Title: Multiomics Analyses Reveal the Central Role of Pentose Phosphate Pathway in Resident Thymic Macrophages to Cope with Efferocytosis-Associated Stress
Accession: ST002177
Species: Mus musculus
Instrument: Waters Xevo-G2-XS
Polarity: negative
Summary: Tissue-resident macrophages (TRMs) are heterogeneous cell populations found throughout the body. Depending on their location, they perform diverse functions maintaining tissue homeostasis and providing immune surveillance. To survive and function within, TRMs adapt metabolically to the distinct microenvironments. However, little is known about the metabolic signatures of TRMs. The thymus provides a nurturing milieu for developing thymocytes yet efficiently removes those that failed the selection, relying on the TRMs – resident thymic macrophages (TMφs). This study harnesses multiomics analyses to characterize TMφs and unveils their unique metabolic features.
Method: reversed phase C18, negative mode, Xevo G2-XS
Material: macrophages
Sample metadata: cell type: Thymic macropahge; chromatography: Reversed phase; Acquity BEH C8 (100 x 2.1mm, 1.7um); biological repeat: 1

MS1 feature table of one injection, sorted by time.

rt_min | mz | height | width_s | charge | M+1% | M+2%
0.37 | 96.978 | 1.4e3 | 19 | - | - | -
0.40 | 162.960 | 1.3e3 | 22 | - | - | -
0.42 | 194.944 | 1.5e3 | 8 | - | - | -
0.51 | 176.844 | 1.9e3 | 12 | - | - | -
0.67 | 191.019 | 6.7e4 | 5 | - | - | -
0.73 | 386.032 | 3.9e4 | 6 | - | - | -
0.73 | 606.073 | 2.2e4 | 4 | - | - | -
0.75 | 291.083 | 1.4e5 | 3 | - | - | -
0.88 | 400.867 | 4.9e5 | 6 | - | - | -
0.88 | 334.895 | 2.4e5 | 6 | - | - | -
0.88 | 612.797 | 2.2e5 | 5 | - | - | -
0.88 | 162.960 | 2.0e5 | 8 | - | - | -
0.88 | 440.860 | 1.6e5 | 6 | - | - | -
0.88 | 228.932 | 1.6e5 | 6 | - | - | -
0.88 | 824.725 | 1.6e5 | 5 | - | - | -
0.88 | 268.924 | 1.6e5 | 6 | - | - | -
0.88 | 930.688 | 1.3e5 | 5 | - | - | -
0.88 | 546.824 | 1.3e5 | 5 | - | - | -
0.88 | 506.832 | 9.0e4 | 6 | - | - | -
0.88 | 480.852 | 4.9e4 | 6 | - | - | -
0.88 | 652.789 | 3.9e4 | 5 | - | - | -
0.97 | 154.061 | 6.1e3 | 8 | - | - | -
1.10 | 194.952 | 1.8e3 | 18 | - | - | -
1.38 | 250.947 | 2.0e3 | 26 | - | - | -
1.45 | 267.073 | 4.4e4 | 3 | - | - | -
1.45 | 135.031 | 2.5e4 | 3 | - | - | -
1.53 | 194.906 | 1.9e4 | 54 | - | - | -
1.53 | 232.935 | 2.2e3 | 62 | - | - | -
1.55 | 172.960 | 7.4e3 | 59 | - | - | -
1.55 | 195.906 | 2.7e3 | 53 | - | - | -
1.56 | 196.903 | 1.3e3 | 10 | - | - | -
1.58 | 254.919 | 1.4e3 | 30 | - | - | -
1.61 | 272.884 | 1.3e3 | 17 | - | - | -
1.63 | 154.959 | 5.7e3 | 138 | - | - | -
1.63 | 177.903 | 2.3e3 | 50 | - | - | -
1.78 | 378.132 | 4.1e3 | 4 | - | - | -
1.78 | 99.926 | 1.2e3 | 17 | - | - | -
1.81 | 96.978 | 1.4e3 | 14 | - | - | -
1.86 | 130.087 | 8.6e3 | 6 | - | - | -
1.86 | 95.980 | 1.7e3 | 30 | - | - | -
